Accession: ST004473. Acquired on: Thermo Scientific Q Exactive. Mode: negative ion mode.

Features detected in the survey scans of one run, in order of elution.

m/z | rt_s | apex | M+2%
251.069 | 164 | 1.6e6 | -
349.106 | 164 | 1.5e6 | -
293.117 | 164 | 1.5e6 | -
423.180 | 164 | 1.5e6 | -
379.117 | 164 | 1.4e6 | -
451.211 | 164 | 1.3e6 | -
379.153 | 164 | 1.3e6 | -
259.155 | 164 | 1.2e6 | -
127.077 | 164 | 1.2e6 | -
363.158 | 164 | 1.1e6 | -
305.080 | 164 | 1.1e6 | -
341.138 | 164 | 1.1e6 | -
411.180 | 164 | 1.1e6 | -
367.153 | 164 | 1.1e6 | -
281.116 | 164 | 1.1e6 | -
465.190 | 164 | 1.1e6 | -
467.206 | 164 | 1.0e6 | -
377.137 | 164 | 9.7e5 | -
325.143 | 164 | 9.7e5 | -
339.158 | 164 | 9.5e5 | -
297.111 | 164 | 9.0e5 | -
265.085 | 164 | 9.0e5 | -
279.064 | 164 | 8.5e5 | -
381.133 | 164 | 8.4e5 | -
281.080 | 164 | 8.4e5 | -
437.159 | 164 | 8.3e5 | -
367.117 | 164 | 8.2e5 | -
437.195 | 164 | 8.2e5 | -
479.206 | 164 | 8.0e5 | -
319.096 | 164 | 7.9e5 | -
335.163 | 164 | 7.7e5 | -
237.090 | 164 | 7.6e5 | -
465.226 | 164 | 7.3e5 | -
481.221 | 164 | 6.9e5 | -
453.227 | 164 | 6.9e5 | -
319.177 | 164 | 6.7e5 | -
375.121 | 164 | 6.7e5 | -
405.132 | 164 | 6.4e5 | -
449.175 | 164 | 6.4e5 | -
311.091 | 164 | 6.3e5 | -
439.211 | 164 | 6.1e5 | -
411.161 | 164 | 5.9e5 | -
377.173 | 164 | 5.9e5 | -
309.075 | 164 | 5.9e5 | -
311.108 | 164 | 5.7e5 | -
421.199 | 164 | 5.5e5 | -
339.103 | 164 | 5.4e5 | -
321.075 | 164 | 5.4e5 | -
397.200 | 164 | 5.2e5 | -
172.041 | 164 | 5.1e5 | -
351.105 | 164 | 5.0e5 | -
435.143 | 164 | 4.9e5 | -
379.189 | 164 | 4.9e5 | -
455.206 | 164 | 4.8e5 | -
493.221 | 164 | 4.8e5 | -
507.236 | 164 | 4.7e5 | -
523.232 | 164 | 4.6e5 | -
333.147 | 164 | 4.5e5 | -
215.129 | 164 | 4.5e5 | -
249.054 | 164 | 4.2e5 | -
389.137 | 164 | 4.1e5 | -
410.201 | 164 | 9.4e5 | -
295.132 | 164 | 9.4e5 | -
355.153 | 164 | 9.3e5 | -
335.091 | 164 | 8.8e5 | -
355.134 | 164 | 8.2e5 | -
353.174 | 164 | 7.2e5 | -
600.324 | 164 | 6.8e5 | -
217.108 | 164 | 6.3e5 | -
235.074 | 164 | 5.2e5 | -
439.175 | 164 | 5.1e5 | -
239.051 | 164 | 4.9e5 | -
253.066 | 164 | 4.9e5 | -
265.049 | 164 | 4.5e5 | -
159.066 | 164 | 1.6e6 | -
257.176 | 164 | 1.4e6 | -
496.269 | 164 | 5.0e5 | -
369.132 | 164 | 3.8e5 | -
71.014 | 165 | 1.2e6 | -
273.171 | 165 | 8.9e5 | -
427.171 | 165 | 8.6e5 | -
476.279 | 165 | 7.2e5 | -
571.291 | 165 | 6.0e5 | -
632.302 | 165 | 5.3e5 | -
425.195 | 165 | 4.9e5 | -
425.177 | 165 | 4.8e5 | -
568.268 | 165 | 4.3e5 | -
231.124 | 165 | 4.0e5 | -
620.337 | 165 | 3.7e5 | -
253.085 | 165 | 3.6e5 | -
595.290 | 165 | 3.1e5 | -
556.318 | 165 | 1.6e6 | 27
323.091 | 165 | 1.5e6 | -
524.300 | 165 | 9.6e5 | -
620.293 | 165 | 9.0e5 | -
840.532 | 165 | 7.8e5 | -
478.295 | 165 | 5.4e5 | -
528.309 | 165 | 4.9e5 | -
325.087 | 165 | 4.7e5 | -
195.043 | 165 | 3.7e5 | -
192.067 | 165 | 3.6e5 | -
516.291 | 165 | 3.5e5 | -
462.287 | 165 | 3.2e5 | -
933.535 | 165 | 2.9e5 | -
424.183 | 165 | 2.8e5 | -
508.341 | 165 | 2.6e5 | -
135.895 | 165 | 2.7e5 | -
136.892 | 166 | 7.6e5 | -
162.843 | 166 | 7.3e5 | -
178.051 | 166 | 3.0e5 | -
166.835 | 166 | 2.9e5 | -
159.030 | 166 | 2.7e5 | -
227.166 | 166 | 2.5e5 | -
125.946 | 166 | 1.5e6 | -
199.970 | 166 | 7.1e5 | -
248.998 | 166 | 2.1e5 | -
247.083 | 166 | 2.0e5 | -
164.840 | 167 | 6.4e5 | -
384.483 | 167 | 3.7e5 | -
491.488 | 167 | 3.1e5 | -
465.985 | 167 | 1.8e5 | -
74.940 | 167 | 1.0e6 | -
108.920 | 167 | 8.3e5 | -
407.989 | 167 | 7.1e5 | -
463.988 | 167 | 5.3e5 | -
381.488 | 167 | 4.3e5 | -
436.488 | 167 | 3.5e5 | -
110.917 | 167 | 3.1e5 | -
276.480 | 167 | 2.2e5 | -
94.991 | 167 | 2.2e5 | -
321.238 | 167 | 2.2e5 | -
409.987 | 167 | 9.0e5 | 49
299.986 | 167 | 7.6e5 | -
319.241 | 167 | 5.8e5 | -
127.944 | 167 | 5.2e5 | -
383.485 | 167 | 4.8e5 | -
866.532 | 167 | 1.9e5 | -
464.987 | 168 | 7.6e5 | -
382.486 | 168 | 4.9e5 | -
302.982 | 168 | 3.7e5 | -
291.210 | 168 | 2.8e5 | -
146.967 | 168 | 2.8e5 | -
195.030 | 168 | 2.0e5 | -
405.992 | 168 | 1.9e5 | -
106.923 | 168 | 8.2e5 | -
437.487 | 168 | 3.2e5 | -
127.017 | 168 | 3.1e5 | -
385.482 | 168 | 2.5e5 | -
305.977 | 169 | 5.5e5 | -
408.988 | 169 | 3.6e5 | -
189.041 | 169 | 5.6e5 | -
380.489 | 169 | 1.9e5 | -
123.949 | 169 | 1.5e6 | -
303.980 | 169 | 1.4e6 | -
356.983 | 169 | 1.3e6 | -
329.483 | 169 | 1.2e6 | -
460.993 | 169 | 7.4e5 | -
515.993 | 169 | 4.1e5 | -
492.487 | 169 | 2.3e5 | -
595.497 | 169 | 2.2e5 | -
458.996 | 169 | 2.1e5 | -
499.657 | 169 | 1.8e5 | -
434.491 | 169 | 1.8e5 | -
358.981 | 170 | 5.2e5 | -
91.967 | 170 | 5.0e5 | -
489.491 | 170 | 4.2e5 | -
597.494 | 170 | 2.2e5 | -
498.991 | 170 | 2.1e5 | -
543.492 | 170 | 1.9e5 | -
622.000 | 170 | 1.8e5 | -
332.479 | 170 | 2.7e5 | -
836.009 | 170 | 2.2e5 | -
280.237 | 170 | 1.9e5 | -
328.485 | 171 | 1.1e6 | -
355.985 | 171 | 1.0e6 | -
517.990 | 171 | 3.6e5 | -
252.974 | 171 | 3.5e5 | -
435.489 | 171 | 3.3e5 | -
838.006 | 171 | 3.1e5 | -
623.996 | 171 | 2.6e5 | -
498.326 | 171 | 2.3e5 | -
353.988 | 171 | 3.8e5 | -
598.493 | 171 | 2.1e5 | -
330.482 | 172 | 9.8e5 | -
246.982 | 172 | 8.9e5 | -
357.982 | 172 | 5.9e5 | -
352.989 | 172 | 2.7e5 | -
596.496 | 172 | 2.1e5 | -
624.995 | 172 | 2.0e5 | -
282.252 | 172 | 1.9e5 | -
248.980 | 172 | 1.5e6 | -
462.990 | 172 | 1.1e6 | -
250.977 | 172 | 1.0e6 | -
461.991 | 172 | 4.4e5 | -
466.984 | 172 | 3.0e5 | -
297.099 | 172 | 2.4e5 | -
253.145 | 172 | 2.1e5 | -
622.998 | 172 | 2.1e5 | -
487.494 | 172 | 1.9e5 | -
354.986 | 172 | 1.2e6 | -
